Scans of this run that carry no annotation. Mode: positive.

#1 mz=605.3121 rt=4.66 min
* 189.112(100)
* 227.128(52)
* 245.140(36)
* 257.114(41)
* 397.223(33)
* 415.233(45)
* 417.224(31)
* 457.255(29)
* 588.301(38)
* 589.330(40)

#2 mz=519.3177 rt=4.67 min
* 167.107(100)
* 174.143(49)
* 183.107(85)
* 198.085(53)
* 199.122(54)
* 333.203(51)
* 387.255(71)
* 454.216(54)
* 516.287(71)
* 517.247(68)

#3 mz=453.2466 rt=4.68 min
* 117.095(40)
* 128.117(21)
* 211.130(24)
* 223.131(20)
* 366.227(20)
* 419.263(23)
* 451.191(27)
* 451.222(43)
* 451.263(29)
* 453.244(100)

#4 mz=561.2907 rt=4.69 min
* 143.069(60)
* 151.067(60)
* 175.129(82)
* 213.115(67)
* 227.128(54)
* 387.206(65)
* 525.266(94)
* 543.274(100)
* 559.318(53)
* 559.425(75)

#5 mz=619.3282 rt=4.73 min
* 121.105(42)
* 183.110(56)
* 189.110(57)
* 227.127(99)
* 228.113(52)
* 228.133(50)
* 244.136(40)
* 245.136(55)
* 413.220(100)
* 601.335(49)

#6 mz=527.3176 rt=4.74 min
* 81.073(83)
* 99.047(83)
* 205.087(80)
* 217.147(86)
* 245.144(86)
* 283.153(83)
* 339.168(63)
* 481.297(66)
* 491.304(100)
* 525.288(81)

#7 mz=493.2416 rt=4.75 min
* 191.138(17)
* 213.086(18)
* 265.066(18)
* 331.226(19)
* 396.276(22)
* 400.334(21)
* 421.267(18)
* 491.288(18)
* 491.330(19)
* 493.237(100)

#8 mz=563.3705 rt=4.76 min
* 189.111(42)
* 227.129(28)
* 313.176(28)
* 369.184(25)
* 415.235(29)
* 529.299(47)
* 547.315(34)
* 561.255(40)
* 561.344(60)
* 563.371(100)

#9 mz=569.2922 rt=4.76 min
* 153.088(8)
* 179.064(8)
* 227.160(9)
* 267.122(11)
* 384.219(8)
* 395.207(13)
* 424.196(11)
* 566.392(9)
* 567.314(13)
* 569.294(100)

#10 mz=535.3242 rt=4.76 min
* 184.071(53)
* 185.080(24)
* 233.150(21)
* 309.173(27)
* 311.135(23)
* 491.270(23)
* 518.320(70)
* 519.339(32)
* 533.312(58)
* 535.322(100)

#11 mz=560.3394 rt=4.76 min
* 123.118(100)
* 195.112(58)
* 227.128(77)
* 267.155(68)
* 300.120(63)
* 334.263(60)
* 343.165(58)
* 523.330(61)
* 558.382(79)
* 560.341(68)

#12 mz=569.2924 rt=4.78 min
* 221.153(15)
* 227.133(14)
* 235.130(17)
* 255.110(20)
* 333.200(14)
* 381.190(19)
* 409.181(16)
* 409.212(15)
* 411.156(13)
* 569.294(100)

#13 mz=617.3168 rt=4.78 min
* 167.071(56)
* 171.104(84)
* 227.174(63)
* 245.138(90)
* 415.224(100)
* 419.239(59)
* 556.380(51)
* 563.289(80)
* 581.292(82)
* 582.291(68)

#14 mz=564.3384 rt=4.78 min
* 125.061(60)
* 171.102(79)
* 208.100(59)
* 227.128(69)
* 228.132(76)
* 249.146(62)
* 511.257(79)
* 529.298(68)
* 561.295(75)
* 561.340(100)

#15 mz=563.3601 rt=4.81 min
* 316.290(37)
* 375.173(29)
* 385.191(26)
* 429.252(35)
* 454.722(25)
* 459.258(31)
* 511.320(24)
* 543.339(25)
* 561.346(59)
* 563.356(100)

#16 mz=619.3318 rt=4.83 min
* 189.114(54)
* 227.129(92)
* 245.140(52)
* 383.205(44)
* 399.244(47)
* 401.214(61)
* 431.232(100)
* 601.322(69)
* 617.334(69)
* 617.381(48)

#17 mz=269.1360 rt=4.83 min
* 119.086(12)
* 149.137(11)
* 157.074(17)
* 177.158(10)
* 203.058(17)
* 205.129(10)
* 205.152(10)
* 223.185(9)
* 250.175(10)
* 269.136(100)

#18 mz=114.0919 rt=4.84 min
* 114.092(100)

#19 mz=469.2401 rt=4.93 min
* 115.078(42)
* 131.088(26)
* 139.077(27)
* 190.126(30)
* 207.133(27)
* 227.125(36)
* 349.193(27)
* 467.266(50)
* 467.334(27)
* 469.242(100)

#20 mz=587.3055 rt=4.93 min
* 171.098(32)
* 189.114(46)
* 227.129(27)
* 397.230(40)
* 549.314(32)
* 567.327(28)
* 569.299(46)
* 570.302(35)
* 584.310(100)
* 585.311(46)

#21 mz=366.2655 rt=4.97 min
* 95.084(20)
* 110.070(38)
* 116.071(21)
* 117.071(23)
* 156.078(64)
* 165.095(21)
* 234.185(21)
* 281.204(20)
* 348.252(100)
* 349.234(24)

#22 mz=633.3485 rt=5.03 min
* 159.124(96)
* 228.122(78)
* 229.091(82)
* 331.204(100)
* 380.239(80)
* 387.241(100)
* 441.245(78)
* 542.386(91)
* 613.315(84)
* 631.325(80)

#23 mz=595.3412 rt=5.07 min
* 173.163(12)
* 186.092(13)
* 207.142(13)
* 245.141(17)
* 264.178(12)
* 349.197(14)
* 360.156(15)
* 421.220(14)
* 593.393(16)
* 595.348(100)

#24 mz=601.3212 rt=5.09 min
* 187.099(29)
* 189.115(31)
* 227.127(81)
* 397.224(39)
* 413.218(99)
* 414.218(45)
* 415.231(38)
* 416.238(21)
* 583.309(100)
* 584.311(80)

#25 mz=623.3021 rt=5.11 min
* 139.051(15)
* 165.098(17)
* 171.104(22)
* 227.129(18)
* 245.138(17)
* 296.151(14)
* 437.209(28)
* 621.314(20)
* 621.405(26)
* 623.303(100)

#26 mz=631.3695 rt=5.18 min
* 171.103(30)
* 201.166(32)
* 227.127(100)
* 229.145(36)
* 369.228(35)
* 443.258(50)
* 471.253(72)
* 472.261(31)
* 595.363(35)
* 628.354(33)

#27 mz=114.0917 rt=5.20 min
* 85.236(5)
* 114.091(100)

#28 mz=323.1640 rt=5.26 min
* 133.083(20)
* 151.077(23)
* 161.056(17)
* 175.075(20)
* 176.082(51)
* 177.123(20)
* 243.104(23)
* 295.172(23)
* 321.203(21)
* 323.166(100)

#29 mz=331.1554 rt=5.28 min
* 85.113(16)
* 95.079(15)
* 148.989(100)
* 166.998(23)
* 187.147(16)
* 224.087(16)
* 269.199(16)
* 329.101(18)
* 329.138(16)
* 331.153(28)

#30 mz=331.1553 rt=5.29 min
* 148.988(100)
* 150.980(16)
* 161.087(15)
* 166.997(15)
* 189.081(14)
* 239.148(15)
* 268.264(17)
* 291.206(14)
* 309.163(16)
* 331.155(39)

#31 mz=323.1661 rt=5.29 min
* 99.044(74)
* 99.079(74)
* 111.007(100)
* 131.049(100)
* 147.075(91)
* 163.118(77)
* 175.078(79)
* 219.175(95)
* 239.201(88)
* 280.203(79)

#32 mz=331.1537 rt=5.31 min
* 93.076(27)
* 148.989(100)
* 166.999(44)
* 168.987(29)
* 213.155(32)
* 268.263(55)
* 269.263(49)
* 302.193(30)
* 329.173(28)
* 331.156(61)

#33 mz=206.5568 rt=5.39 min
* 105.036(100)
* 106.036(39)
* 108.976(29)
* 151.079(21)
* 179.004(32)
* 189.166(20)
* 195.048(19)
* 195.092(33)
* 197.013(27)
* 204.062(30)

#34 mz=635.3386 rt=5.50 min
* 181.083(23)
* 249.106(32)
* 290.174(25)
* 293.178(30)
* 589.338(28)
* 618.395(26)
* 633.330(36)
* 633.350(37)
* 633.386(29)
* 635.346(100)

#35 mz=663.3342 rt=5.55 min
* 239.118(10)
* 249.110(14)
* 251.143(11)
* 354.705(10)
* 437.212(13)
* 475.279(10)
* 625.370(11)
* 626.364(15)
* 661.367(10)
* 663.334(100)

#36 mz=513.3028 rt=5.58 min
* 177.124(19)
* 227.140(20)
* 287.241(24)
* 377.739(19)
* 467.203(19)
* 467.267(100)
* 468.268(27)
* 510.271(22)
* 511.274(20)
* 513.304(97)

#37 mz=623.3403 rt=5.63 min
* 227.131(19)
* 263.162(15)
* 337.159(13)
* 367.219(14)
* 387.231(20)
* 401.226(14)
* 407.208(13)
* 491.264(13)
* 621.372(23)
* 623.339(100)

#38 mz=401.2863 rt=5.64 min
* 125.097(9)
* 140.116(8)
* 155.100(8)
* 171.140(9)
* 237.120(9)
* 252.118(7)
* 356.213(10)
* 365.176(8)
* 370.255(9)
* 401.285(100)

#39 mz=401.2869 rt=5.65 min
* 85.063(11)
* 124.085(10)
* 155.085(9)
* 243.091(10)
* 249.079(10)
* 349.271(10)
* 360.654(9)
* 374.263(9)
* 399.210(14)
* 401.287(100)

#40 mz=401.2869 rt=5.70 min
* 90.057(3)
* 95.087(3)
* 189.103(3)
* 208.115(3)
* 213.115(4)
* 291.268(4)
* 354.119(3)
* 383.325(3)
* 385.133(3)
* 401.288(100)

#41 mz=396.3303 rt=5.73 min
* 133.088(37)
* 163.105(39)
* 182.059(33)
* 239.147(46)
* 277.164(31)
* 371.690(42)
* 379.307(100)
* 380.312(36)
* 386.732(51)
* 396.334(35)

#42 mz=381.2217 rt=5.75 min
* 93.072(21)
* 101.059(30)
* 175.149(23)
* 195.122(26)
* 239.151(28)
* 263.171(31)
* 269.179(24)
* 363.268(23)
* 365.233(26)
* 381.223(100)

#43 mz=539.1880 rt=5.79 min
* 181.127(5)
* 207.136(5)
* 227.127(7)
* 255.142(7)
* 267.172(5)
* 353.265(5)
* 417.149(8)
* 462.060(5)
* 537.331(7)
* 539.189(100)

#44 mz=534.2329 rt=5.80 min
* 96.085(42)
* 139.077(36)
* 149.061(100)
* 160.088(38)
* 229.130(47)
* 254.215(39)
* 307.119(59)
* 401.215(44)
* 531.377(51)
* 532.369(57)

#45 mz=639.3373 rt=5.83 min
* 125.081(18)
* 177.115(24)
* 211.093(24)
* 309.210(18)
* 365.196(21)
* 367.242(25)
* 451.508(21)
* 605.334(20)
* 637.352(44)
* 639.338(100)

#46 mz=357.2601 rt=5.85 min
* 109.106(27)
* 124.123(19)
* 125.137(21)
* 133.099(21)
* 184.127(21)
* 261.182(18)
* 277.287(20)
* 339.265(18)
* 339.313(23)
* 357.260(100)

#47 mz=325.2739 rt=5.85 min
* 103.936(81)
* 107.089(100)
* 117.054(86)
* 244.213(81)
* 260.202(71)
* 261.218(64)
* 307.256(67)
* 311.110(67)
* 318.210(69)
* 325.272(86)

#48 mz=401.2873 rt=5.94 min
* 296.247(7)
* 296.293(27)
* 297.293(16)
* 301.106(8)
* 309.275(8)
* 381.307(9)
* 382.829(8)
* 383.300(9)
* 385.229(9)
* 401.288(100)

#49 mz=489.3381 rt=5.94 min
* 83.057(7)
* 119.090(7)
* 147.115(7)
* 153.100(7)
* 255.157(7)
* 271.156(8)
* 370.224(7)
* 487.267(9)
* 487.368(7)
* 489.339(100)

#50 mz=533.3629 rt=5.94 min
* 101.061(7)
* 195.109(8)
* 245.141(7)
* 275.201(7)
* 347.215(7)
* 349.204(8)
* 479.384(8)
* 531.326(9)
* 531.356(12)
* 533.366(100)

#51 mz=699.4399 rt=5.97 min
* 191.082(9)
* 295.192(8)
* 295.226(8)
* 663.413(9)
* 666.380(12)
* 681.426(15)
* 685.375(8)
* 697.387(12)
* 697.432(22)
* 699.442(100)

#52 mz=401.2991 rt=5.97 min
* 169.155(26)
* 221.136(26)
* 237.221(24)
* 243.140(26)
* 296.294(100)
* 297.301(29)
* 365.309(26)
* 382.280(30)
* 383.250(26)
* 399.177(32)

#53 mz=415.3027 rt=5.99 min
* 95.084(30)
* 165.121(27)
* 175.146(24)
* 196.128(31)
* 237.227(24)
* 305.285(24)
* 333.680(28)
* 399.290(32)
* 413.287(28)
* 415.303(100)

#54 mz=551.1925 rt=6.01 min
* 105.033(20)
* 149.059(100)
* 150.060(18)
* 193.087(69)
* 235.128(19)
* 293.129(19)
* 341.107(33)
* 342.105(18)
* 549.346(33)
* 549.383(46)

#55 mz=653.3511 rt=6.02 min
* 199.118(12)
* 227.126(13)
* 255.144(12)
* 437.216(13)
* 438.204(13)
* 465.248(21)
* 585.311(13)
* 651.320(17)
* 651.379(14)
* 653.350(100)

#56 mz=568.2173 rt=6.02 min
* 105.072(30)
* 133.081(34)
* 149.061(100)
* 193.087(55)
* 194.089(44)
* 341.099(65)
* 341.261(50)
* 565.323(38)
* 566.309(63)
* 566.373(39)

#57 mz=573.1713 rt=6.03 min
* 143.105(14)
* 154.102(15)
* 167.105(14)
* 177.163(15)
* 227.130(16)
* 245.219(15)
* 273.154(15)
* 398.196(17)
* 538.358(14)
* 573.171(100)

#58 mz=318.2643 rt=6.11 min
* 89.062(65)
* 97.093(65)
* 133.093(68)
* 136.075(76)
* 153.091(65)
* 185.104(100)
* 193.103(79)
* 245.123(68)
* 278.140(74)
* 283.171(76)

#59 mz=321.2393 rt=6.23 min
* 133.104(22)
* 160.128(30)
* 173.133(22)
* 193.122(27)
* 203.186(21)
* 227.040(23)
* 277.105(22)
* 287.169(27)
* 303.177(26)
* 321.238(100)

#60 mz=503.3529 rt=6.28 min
* 143.050(20)
* 143.109(19)
* 157.101(24)
* 209.115(16)
* 210.119(19)
* 210.150(16)
* 343.247(21)
* 357.202(17)
* 501.313(18)
* 503.355(100)

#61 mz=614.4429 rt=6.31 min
* 105.068(27)
* 155.143(40)
* 157.098(28)
* 227.202(100)
* 273.187(27)
* 308.194(29)
* 408.306(37)
* 577.380(30)
* 595.400(84)
* 596.411(42)

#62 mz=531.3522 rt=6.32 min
* 189.113(23)
* 190.115(18)
* 227.133(22)
* 233.081(25)
* 371.237(28)
* 513.348(24)
* 529.325(32)
* 529.359(24)
* 529.812(24)
* 531.354(100)

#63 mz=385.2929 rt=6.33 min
* 125.097(11)
* 138.933(10)
* 189.163(12)
* 190.137(8)
* 273.253(9)
* 284.134(12)
* 285.175(10)
* 305.237(9)
* 323.228(11)
* 385.293(100)

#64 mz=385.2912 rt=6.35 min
* 111.080(10)
* 169.127(11)
* 184.982(10)
* 191.110(8)
* 240.181(8)
* 351.292(10)
* 365.676(10)
* 383.281(8)
* 383.313(8)
* 385.291(100)

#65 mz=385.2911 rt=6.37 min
* 163.113(15)
* 187.101(14)
* 199.099(17)
* 219.859(13)
* 237.114(16)
* 267.134(14)
* 299.047(13)
* 347.153(14)
* 371.233(16)
* 385.294(100)

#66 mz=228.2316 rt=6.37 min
* 88.073(11)
* 102.090(13)
* 116.106(14)
* 135.115(12)
* 163.113(16)
* 183.180(10)
* 209.121(10)
* 209.156(8)
* 228.232(100)

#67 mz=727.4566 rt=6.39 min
* 123.041(13)
* 196.137(13)
* 243.122(18)
* 245.140(15)
* 351.242(13)
* 393.165(15)
* 487.295(20)
* 724.469(14)
* 725.414(29)
* 727.455(100)

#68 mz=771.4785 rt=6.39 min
* 376.249(24)
* 391.213(23)
* 417.254(24)
* 485.302(24)
* 637.264(25)
* 693.487(30)
* 697.866(24)
* 735.470(29)
* 767.427(24)
* 771.478(100)

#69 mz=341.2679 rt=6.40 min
* 137.017(18)
* 186.026(17)
* 207.113(20)
* 240.230(21)
* 264.274(19)
* 293.214(15)
* 305.184(18)
* 323.120(15)
* 325.272(28)
* 341.264(100)

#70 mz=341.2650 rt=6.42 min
* 81.074(13)
* 125.061(14)
* 147.120(13)
* 207.113(15)
* 221.116(13)
* 243.087(14)
* 263.074(14)
* 277.250(14)
* 279.199(13)
* 341.264(100)

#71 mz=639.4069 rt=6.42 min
* 137.134(7)
* 184.070(13)
* 205.114(11)
* 227.125(9)
* 435.321(7)
* 562.409(7)
* 624.441(8)
* 637.353(10)
* 637.401(9)
* 639.406(100)

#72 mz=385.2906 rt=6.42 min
* 89.062(21)
* 119.083(16)
* 157.113(21)
* 184.984(19)
* 185.025(22)
* 189.056(18)
* 237.049(19)
* 271.054(17)
* 279.140(20)
* 385.292(100)

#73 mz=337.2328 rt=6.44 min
* 165.083(19)
* 165.162(13)
* 177.123(15)
* 183.172(15)
* 224.992(12)
* 245.188(12)
* 288.122(12)
* 294.126(15)
* 301.197(14)
* 337.236(100)

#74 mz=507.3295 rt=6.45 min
* 107.072(11)
* 113.134(11)
* 173.094(9)
* 179.071(11)
* 193.133(11)
* 259.114(10)
* 407.333(12)
* 497.322(12)
* 505.354(9)
* 507.330(100)

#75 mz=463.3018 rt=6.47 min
* 99.121(12)
* 133.087(18)
* 183.099(12)
* 201.088(13)
* 267.184(15)
* 305.164(12)
* 321.205(13)
* 387.230(13)
* 461.291(14)
* 463.308(100)

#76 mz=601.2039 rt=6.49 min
* 87.048(12)
* 133.087(12)
* 150.109(11)
* 233.079(10)
* 237.136(11)
* 381.100(13)
* 479.166(16)
* 599.363(11)
* 599.424(13)
* 601.208(100)

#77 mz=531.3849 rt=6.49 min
* 133.089(7)
* 173.142(6)
* 227.121(6)
* 231.091(6)
* 239.241(7)
* 353.263(6)
* 495.372(7)
* 521.371(11)
* 529.374(17)
* 531.388(100)

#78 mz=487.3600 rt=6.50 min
* 133.089(16)
* 135.118(8)
* 203.177(12)
* 217.149(8)
* 263.166(8)
* 395.730(8)
* 479.813(10)
* 485.321(11)
* 485.348(10)
* 487.361(100)

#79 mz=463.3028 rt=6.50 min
* 127.115(33)
* 127.150(34)
* 239.149(29)
* 249.231(29)
* 351.206(33)
* 367.739(37)
* 437.270(34)
* 457.310(45)
* 461.281(45)
* 463.305(100)

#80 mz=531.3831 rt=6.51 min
* 81.069(7)
* 143.112(6)
* 155.111(7)
* 185.140(7)
* 245.137(8)
* 275.153(8)
* 305.133(7)
* 337.189(6)
* 339.171(7)
* 531.387(100)

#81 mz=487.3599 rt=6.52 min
* 97.066(13)
* 133.088(11)
* 144.076(7)
* 173.134(8)
* 177.109(9)
* 232.132(8)
* 311.163(8)
* 439.797(8)
* 471.350(7)
* 487.362(100)

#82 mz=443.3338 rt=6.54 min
* 113.066(6)
* 143.067(5)
* 169.194(6)
* 178.119(4)
* 254.147(4)
* 283.264(6)
* 289.171(5)
* 353.167(5)
* 425.311(7)
* 443.336(100)

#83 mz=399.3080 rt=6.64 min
* 99.117(5)
* 109.066(7)
* 128.068(5)
* 165.139(7)
* 225.081(6)
* 255.246(7)
* 265.227(6)
* 287.203(7)
* 296.307(6)
* 399.308(100)

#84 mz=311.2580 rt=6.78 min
* 86.097(17)
* 109.103(18)
* 111.078(20)
* 125.124(18)
* 137.132(18)
* 209.115(17)
* 266.188(25)
* 275.205(22)
* 294.235(24)
* 311.259(100)

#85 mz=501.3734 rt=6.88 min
* 101.098(10)
* 117.090(11)
* 119.086(9)
* 145.124(9)
* 441.327(13)
* 453.287(11)
* 484.356(10)
* 499.330(14)
* 499.372(14)
* 501.378(100)

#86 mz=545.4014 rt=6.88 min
* 123.043(17)
* 125.097(16)
* 175.097(16)
* 175.152(18)
* 216.090(16)
* 284.272(17)
* 329.209(18)
* 497.319(25)
* 543.341(19)
* 545.405(100)

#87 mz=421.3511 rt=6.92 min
* 115.078(22)
* 161.133(19)
* 177.104(19)
* 178.114(19)
* 207.136(20)
* 209.133(19)
* 215.181(21)
* 239.149(100)
* 240.153(26)
* 325.296(20)

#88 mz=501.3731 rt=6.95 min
* 115.072(16)
* 133.073(18)
* 163.107(19)
* 175.073(17)
* 245.148(19)
* 261.231(17)
* 299.058(16)
* 473.322(18)
* 499.370(23)
* 501.372(100)

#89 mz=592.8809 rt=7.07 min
* 135.122(35)
* 153.095(34)
* 177.113(41)
* 210.113(42)
* 248.072(36)
* 265.178(37)
* 293.146(38)
* 308.228(37)
* 321.181(43)
* 592.882(100)

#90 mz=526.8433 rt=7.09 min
* 89.061(23)
* 111.116(12)
* 133.089(17)
* 175.098(11)
* 177.112(13)
* 221.146(11)
* 421.243(19)
* 515.350(10)
* 516.348(10)
* 526.843(100)

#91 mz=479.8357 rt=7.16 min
* 87.046(49)
* 133.088(100)
* 166.089(56)
* 283.171(68)
* 298.169(54)
* 362.210(54)
* 373.715(54)
* 413.279(75)
* 471.323(97)
* 476.184(52)

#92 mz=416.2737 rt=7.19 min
* 85.099(24)
* 89.060(31)
* 133.086(46)
* 141.160(21)
* 161.123(26)
* 307.178(30)
* 406.285(20)
* 413.769(33)
* 414.320(32)
* 416.276(100)

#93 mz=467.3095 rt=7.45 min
* 89.061(14)
* 97.100(8)
* 133.088(16)
* 166.092(10)
* 177.112(12)
* 333.192(7)
* 351.202(10)
* 456.319(9)
* 464.798(7)
* 467.307(100)

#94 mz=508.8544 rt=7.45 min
* 89.060(100)
* 95.084(61)
* 177.078(54)
* 283.178(87)
* 367.154(64)
* 395.237(56)
* 412.287(57)
* 427.338(92)
* 479.262(61)
* 493.408(92)

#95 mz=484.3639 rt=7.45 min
* 89.062(77)
* 133.085(62)
* 177.115(57)
* 199.121(40)
* 232.128(43)
* 373.215(100)
* 377.208(55)
* 419.216(44)
* 478.335(67)
* 478.832(40)

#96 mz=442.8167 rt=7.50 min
* 85.105(65)
* 89.061(89)
* 95.052(57)
* 111.120(63)
* 133.083(75)
* 151.098(100)
* 177.114(75)
* 337.247(60)
* 434.301(78)
* 441.231(66)

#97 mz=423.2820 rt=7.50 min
* 85.101(16)
* 115.117(15)
* 117.092(18)
* 133.084(14)
* 161.095(14)
* 272.128(14)
* 385.316(14)
* 406.358(16)
* 421.142(19)
* 423.281(100)

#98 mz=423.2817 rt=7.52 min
* 89.060(76)
* 97.103(87)
* 133.087(84)
* 141.165(89)
* 178.114(79)
* 210.117(89)
* 221.139(97)
* 233.178(100)
* 405.357(89)
* 423.282(92)

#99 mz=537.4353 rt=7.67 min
* 89.062(39)
* 107.074(27)
* 133.086(100)
* 177.116(39)
* 239.149(47)
* 299.294(66)
* 327.200(50)
* 379.258(27)
* 449.394(33)
* 461.282(32)

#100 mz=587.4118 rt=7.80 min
* 177.112(9)
* 222.150(6)
* 283.169(6)
* 398.260(6)
* 433.279(6)
* 505.300(10)
* 550.323(7)
* 584.048(6)
* 585.252(6)
* 587.411(100)

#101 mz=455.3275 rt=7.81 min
* 95.086(24)
* 99.079(22)
* 115.114(61)
* 117.093(100)
* 159.135(24)
* 173.155(57)
* 175.130(36)
* 193.175(23)
* 231.195(41)
* 445.321(23)

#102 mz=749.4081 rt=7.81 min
* 171.142(7)
* 221.077(7)
* 254.044(6)
* 397.227(7)
* 405.297(8)
* 629.462(15)
* 630.458(11)
* 645.479(7)
* 649.461(10)
* 749.406(100)

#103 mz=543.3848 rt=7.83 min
* 175.133(4)
* 239.154(4)
* 332.306(4)
* 334.193(4)
* 348.263(4)
* 436.739(5)
* 461.289(5)
* 463.348(4)
* 540.438(4)
* 543.385(100)

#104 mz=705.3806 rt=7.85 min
* 213.109(3)
* 431.202(3)
* 525.846(3)
* 585.436(11)
* 586.423(3)
* 603.445(4)
* 605.497(3)
* 701.571(3)
* 703.445(3)
* 705.383(100)

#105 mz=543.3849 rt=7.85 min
* 175.141(9)
* 221.045(7)
* 483.370(7)
* 484.330(9)
* 496.306(8)
* 498.353(7)
* 516.096(8)
* 540.792(8)
* 541.394(9)
* 543.388(100)

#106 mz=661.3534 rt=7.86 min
* 108.091(5)
* 117.094(5)
* 118.093(5)
* 239.084(8)
* 243.119(5)
* 249.042(5)
* 265.101(10)
* 541.408(8)
* 542.402(5)
* 661.358(100)

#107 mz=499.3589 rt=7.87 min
* 89.062(8)
* 95.949(7)
* 112.123(8)
* 209.012(9)
* 261.112(7)
* 335.279(9)
* 405.398(10)
* 440.339(8)
* 474.323(8)
* 499.361(100)

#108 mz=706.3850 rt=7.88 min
* 133.088(13)
* 361.139(11)
* 437.223(11)
* 585.249(11)
* 585.435(39)
* 586.438(17)
* 625.535(10)
* 626.503(13)
* 703.520(12)
* 706.387(100)

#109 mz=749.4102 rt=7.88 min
* 221.137(5)
* 267.157(5)
* 303.257(6)
* 629.465(22)
* 630.466(16)
* 648.483(7)
* 649.480(10)
* 704.506(5)
* 747.514(8)
* 749.407(100)

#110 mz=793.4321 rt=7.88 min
* 90.067(8)
* 133.099(9)
* 177.129(9)
* 673.401(8)
* 673.486(20)
* 674.485(8)
* 694.525(9)
* 737.676(10)
* 773.191(9)
* 793.434(100)

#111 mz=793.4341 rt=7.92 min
* 165.064(7)
* 172.001(7)
* 305.884(8)
* 464.262(6)
* 592.380(6)
* 673.488(11)
* 691.514(7)
* 692.492(9)
* 754.828(7)
* 793.433(100)

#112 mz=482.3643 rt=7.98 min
* 101.099(20)
* 115.078(24)
* 115.112(94)
* 117.092(65)
* 173.155(100)
* 175.133(50)
* 191.166(18)
* 233.176(45)
* 291.218(22)
* 349.266(19)

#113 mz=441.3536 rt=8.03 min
* 109.064(16)
* 186.856(21)
* 217.081(25)
* 217.201(18)
* 232.048(16)
* 267.268(27)
* 324.892(27)
* 353.146(25)
* 378.855(23)
* 441.356(100)

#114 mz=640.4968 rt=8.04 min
* 89.055(21)
* 108.073(16)
* 119.095(16)
* 219.122(19)
* 299.285(17)
* 372.090(18)
* 560.428(19)
* 582.727(20)
* 616.513(16)
* 640.495(100)

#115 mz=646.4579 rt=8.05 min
* 133.086(35)
* 240.120(41)
* 313.274(32)
* 321.169(39)
* 334.299(34)
* 359.207(38)
* 417.248(32)
* 585.436(33)
* 600.083(33)
* 646.453(100)

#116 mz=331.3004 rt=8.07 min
* 79.020(23)
* 97.101(22)
* 135.078(21)
* 203.024(22)
* 243.129(26)
* 262.746(20)
* 284.809(19)
* 313.296(25)
* 314.304(26)
* 331.305(100)

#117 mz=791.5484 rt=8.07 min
* 117.093(14)
* 133.976(15)
* 205.158(11)
* 279.164(11)
* 465.336(13)
* 517.200(12)
* 680.443(13)
* 788.598(11)
* 789.500(11)
* 791.548(100)

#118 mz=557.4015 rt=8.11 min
* 177.113(9)
* 231.199(8)
* 288.291(9)
* 295.093(9)
* 499.354(8)
* 499.385(11)
* 545.377(10)
* 554.449(8)
* 554.887(8)
* 557.402(100)

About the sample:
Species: Homo sapiens
Instrument: maXis
Study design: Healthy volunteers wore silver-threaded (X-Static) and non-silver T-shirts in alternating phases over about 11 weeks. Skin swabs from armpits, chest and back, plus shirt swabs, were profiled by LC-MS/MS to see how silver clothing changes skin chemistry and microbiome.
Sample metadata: material: skin swab, lower back; time: Week 10; method: reverse phase C18, positive ESI, Maxis Impact II; clinical group: healthy
Dataset: Lululemon clothes study
